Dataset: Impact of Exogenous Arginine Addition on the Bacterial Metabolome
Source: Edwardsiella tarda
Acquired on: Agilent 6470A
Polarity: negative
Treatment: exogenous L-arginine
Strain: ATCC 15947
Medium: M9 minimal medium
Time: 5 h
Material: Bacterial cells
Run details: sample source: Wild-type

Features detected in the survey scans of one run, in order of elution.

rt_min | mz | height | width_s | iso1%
1.23 | 367.906 | 4.4e5 | 3 | -
1.23 | 472.833 | 4.3e5 | 4 | -
1.23 | 342.877 | 4.3e5 | 3 | -
1.23 | 433.871 | 4.2e5 | 10 | -
1.23 | 226.910 | 3.9e5 | 2 | -
1.23 | 556.815 | 3.9e5 | 4 | -
1.23 | 511.817 | 3.8e5 | 2 | -
1.23 | 462.877 | 3.8e5 | 2 | -
1.23 | 384.861 | 3.7e5 | 4 | -
1.23 | 427.857 | 3.6e5 | 5 | -
1.23 | 474.833 | 3.6e5 | 4 | -
1.23 | 507.875 | 3.5e5 | 2 | -
1.23 | 306.919 | 3.5e5 | 2 | -
1.23 | 398.885 | 3.4e5 | 3 | -
1.23 | 196.946 | 3.4e5 | 3 | -
1.23 | 443.864 | 3.3e5 | 3 | -
1.24 | 173.006 | 8.8e5 | 4 | -
1.24 | 154.973 | 6.9e5 | 6 | -
1.24 | 241.091 | 6.5e5 | 4 | -
1.24 | 174.925 | 6.5e5 | 9 | -
1.24 | 316.874 | 4.9e5 | 7 | -
1.24 | 154.061 | 4.8e5 | 4 | -
1.24 | 387.875 | 4.6e5 | 4 | -
1.24 | 170.943 | 4.0e5 | 8 | -
1.24 | 184.889 | 4.0e5 | 159 | -
1.25 | 173.103 | 2.1e6 | 4 | -
1.25 | 353.895 | 7.5e5 | 8 | -
1.25 | 131.081 | 4.5e5 | 4 | -
1.25 | 379.838 | 3.4e5 | 24 | -
1.25 | 235.860 | 3.3e5 | 4 | -
1.28 | 140.011 | 1.0e6 | 5 | -
1.28 | 232.924 | 9.1e5 | 5 | -
1.28 | 104.034 | 6.5e5 | 5 | -
1.28 | 317.880 | 6.0e5 | 5 | -
1.28 | 410.811 | 5.6e5 | 16 | -
1.28 | 282.036 | 5.1e5 | 5 | -
1.28 | 310.902 | 5.1e5 | 5 | -
1.28 | 292.891 | 4.4e5 | 4 | -
1.28 | 309.878 | 4.1e5 | 7 | -
1.29 | 172.957 | 3.2e6 | 4 | -
1.29 | 187.873 | 2.4e6 | 15 | -
1.29 | 189.870 | 1.6e6 | 15 | -
1.29 | 164.956 | 1.4e6 | 6 | -
1.29 | 218.963 | 1.3e6 | 5 | -
1.29 | 154.946 | 6.6e5 | 5 | -
1.29 | 312.965 | 6.3e5 | 5 | -
1.29 | 313.973 | 5.8e5 | 5 | -
1.29 | 191.866 | 5.0e5 | 13 | -
1.29 | 173.957 | 3.3e5 | 4 | -
1.30 | 241.891 | 2.0e6 | 8 | -
1.30 | 102.956 | 1.8e6 | 12 | -
1.30 | 172.867 | 1.8e6 | 7 | -
1.30 | 267.848 | 1.2e6 | 6 | -
1.30 | 259.816 | 1.2e6 | 4 | -
1.30 | 208.934 | 1.1e6 | 39 | -
1.30 | 196.894 | 1.0e6 | 7 | -
1.30 | 128.877 | 9.8e5 | 6 | -
1.30 | 174.886 | 9.2e5 | 8 | -
1.30 | 277.876 | 8.3e5 | 11 | -
1.30 | 154.927 | 7.3e5 | 5 | -
1.30 | 171.005 | 7.2e5 | 5 | -
1.30 | 248.887 | 6.1e5 | 13 | -
1.30 | 132.029 | 5.8e5 | 5 | -
1.30 | 186.865 | 5.4e5 | 5 | -
1.30 | 231.871 | 5.4e5 | 11 | -
1.30 | 126.889 | 4.5e5 | 10 | -
1.30 | 169.833 | 4.1e5 | 4 | -
1.30 | 280.824 | 3.7e5 | 10 | -
1.30 | 265.890 | 3.7e5 | 12 | -
1.30 | 208.824 | 3.6e5 | 10 | -
1.30 | 167.836 | 3.5e5 | 4 | -
1.30 | 152.903 | 3.3e5 | 8 | -
1.31 | 170.870 | 2.7e6 | 7 | -
1.31 | 275.879 | 2.1e6 | 11 | -
1.31 | 265.851 | 1.8e6 | 5 | -
1.31 | 219.845 | 1.6e6 | 5 | -
1.31 | 126.880 | 1.6e6 | 6 | -
1.31 | 221.842 | 1.0e6 | 5 | -
1.31 | 221.902 | 9.5e5 | 10 | -
1.31 | 141.911 | 8.3e5 | 27 | -
1.31 | 223.901 | 7.7e5 | 18 | -
1.31 | 104.953 | 7.3e5 | 11 | -
1.31 | 182.899 | 6.9e5 | 8 | -
1.31 | 231.863 | 6.9e5 | 4 | -
1.31 | 287.798 | 5.6e5 | 5 | -
1.31 | 158.846 | 5.5e5 | 5 | -
1.31 | 314.735 | 5.3e5 | 7 | -
1.31 | 332.796 | 5.1e5 | 7 | -
1.31 | 346.801 | 5.0e5 | 11 | -
1.31 | 128.880 | 4.9e5 | 4 | -
1.31 | 247.884 | 3.9e5 | 11 | -
1.31 | 241.793 | 3.8e5 | 5 | -
1.31 | 142.974 | 3.6e5 | 5 | -
1.32 | 179.841 | 1.8e6 | 7 | -
1.32 | 193.815 | 1.8e6 | 5 | -
1.32 | 342.824 | 1.7e6 | 11 | -
1.32 | 229.874 | 1.6e6 | 11 | -
1.32 | 181.837 | 1.1e6 | 7 | -
1.32 | 251.822 | 9.6e5 | 11 | -
1.32 | 136.893 | 9.1e5 | 10 | -
1.32 | 299.826 | 8.2e5 | 11 | -
1.32 | 196.811 | 6.5e5 | 5 | -
1.32 | 344.821 | 5.3e5 | 11 | -
1.32 | 211.917 | 5.1e5 | 18 | -
1.32 | 184.895 | 4.8e5 | 11 | -
1.32 | 200.804 | 4.6e5 | 5 | -
1.32 | 312.738 | 4.2e5 | 5 | -
1.32 | 338.830 | 3.8e5 | 7 | -
1.32 | 365.814 | 3.7e5 | 18 | -
1.32 | 123.901 | 3.6e5 | 20 | -
1.32 | 154.897 | 3.4e5 | 4 | -
1.32 | 289.796 | 3.3e5 | 7 | -
1.33 | 125.872 | 1.7e6 | 10 | -
1.33 | 118.925 | 1.7e6 | 7 | -
1.33 | 124.893 | 1.5e6 | 12 | -
1.33 | 177.844 | 1.5e6 | 7 | -
1.33 | 161.849 | 9.5e5 | 7 | -
1.33 | 198.808 | 8.5e5 | 5 | -
1.33 | 215.032 | 8.1e5 | 4 | -
1.33 | 301.824 | 4.8e5 | 11 | -
1.33 | 323.978 | 4.3e5 | 6 | -
1.34 | 159.859 | 3.3e6 | 10 | -
1.34 | 122.893 | 2.5e6 | 11 | -
1.34 | 127.869 | 9.9e5 | 11 | -
1.34 | 225.061 | 8.6e5 | 4 | -
1.34 | 124.890 | 7.6e5 | 11 | -
1.34 | 110.984 | 6.3e5 | 5 | -
1.34 | 161.856 | 5.3e5 | 10 | -
1.34 | 161.875 | 4.6e5 | 8 | -
1.34 | 245.042 | 4.1e5 | 5 | -
1.34 | 179.055 | 4.0e5 | 5 | -
1.34 | 146.045 | 3.9e5 | 6 | -
1.34 | 174.087 | 3.8e5 | 4 | -
1.35 | 187.860 | 2.0e6 | 6 | -
1.35 | 203.844 | 1.8e6 | 8 | -
1.35 | 222.829 | 1.2e6 | 5 | -
1.35 | 224.826 | 1.1e6 | 5 | -
1.35 | 193.035 | 8.4e5 | 5 | -
1.35 | 195.050 | 7.8e5 | 5 | -
1.35 | 159.877 | 6.7e5 | 10 | -
1.35 | 206.840 | 5.6e5 | 7 | -
1.35 | 208.836 | 5.5e5 | 7 | -
1.35 | 226.823 | 3.6e5 | 4 | -
1.36 | 219.862 | 1.2e6 | 15 | -
1.36 | 189.857 | 1.2e6 | 7 | -
1.36 | 211.830 | 9.3e5 | 7 | -
1.36 | 243.899 | 8.9e5 | 4 | -
1.36 | 163.846 | 8.5e5 | 7 | -
1.36 | 242.887 | 8.3e5 | 8 | -
1.36 | 197.889 | 8.2e5 | 8 | -
1.36 | 234.855 | 7.6e5 | 7 | -
1.36 | 191.945 | 7.2e5 | 7 | -
1.36 | 118.931 | 5.3e5 | 19 | -
1.36 | 119.946 | 4.9e5 | 7 | -
1.36 | 369.843 | 4.4e5 | 5 | -
1.37 | 146.965 | 2.8e6 | 7 | -
1.37 | 252.916 | 2.1e6 | 7 | -
1.37 | 224.921 | 1.3e6 | 7 | -
1.37 | 232.858 | 1.1e6 | 7 | -
1.37 | 129.974 | 9.8e5 | 8 | -
1.37 | 213.872 | 7.5e5 | 16 | -
1.37 | 214.879 | 6.7e5 | 5 | -
1.37 | 214.892 | 3.9e5 | 7 | -
1.37 | 226.909 | 3.7e5 | 5 | -
1.37 | 324.846 | 3.6e5 | 5 | -
1.39 | 297.775 | 3.4e5 | 5 | -
1.40 | 185.021 | 3.1e6 | 5 | -
1.40 | 226.800 | 2.6e6 | 6 | -
1.40 | 196.842 | 1.2e6 | 6 | -
1.40 | 198.839 | 7.9e5 | 6 | -
1.40 | 316.739 | 5.4e5 | 5 | -
1.40 | 228.798 | 5.2e5 | 5 | -
1.41 | 217.901 | 2.2e6 | 4 | -
1.41 | 253.878 | 6.1e5 | 4 | -
1.41 | 251.881 | 5.8e5 | 4 | -
1.41 | 303.949 | 4.5e5 | 4 | -
1.42 | 235.962 | 2.2e6 | 4 | -
1.42 | 213.016 | 1.8e6 | 4 | -
1.42 | 189.956 | 8.7e5 | 4 | -
1.42 | 225.933 | 8.5e5 | 4 | -
1.42 | 380.884 | 5.9e5 | 4 | -
1.42 | 116.923 | 5.6e5 | 10 | -
1.42 | 179.927 | 4.0e5 | 4 | -
1.42 | 219.898 | 3.6e5 | 4 | -
1.47 | 173.006 | 2.7e6 | 3 | -
1.47 | 204.966 | 2.1e6 | 4 | -
1.47 | 269.913 | 1.8e6 | 5 | -
1.47 | 164.904 | 1.6e6 | 5 | -
1.47 | 176.933 | 1.4e6 | 4 | -
1.47 | 245.855 | 1.4e6 | 4 | -
1.47 | 204.943 | 1.3e6 | 3 | -
1.47 | 132.966 | 1.2e6 | 4 | -
1.47 | 287.919 | 8.3e5 | 5 | -
1.47 | 217.935 | 7.8e5 | 4 | -
1.47 | 211.899 | 7.2e5 | 4 | -
1.47 | 349.867 | 6.1e5 | 4 | -
1.47 | 214.926 | 5.8e5 | 4 | -
1.47 | 234.976 | 5.7e5 | 3 | -
1.47 | 259.884 | 5.2e5 | 5 | -
1.47 | 404.845 | 5.1e5 | 6 | -
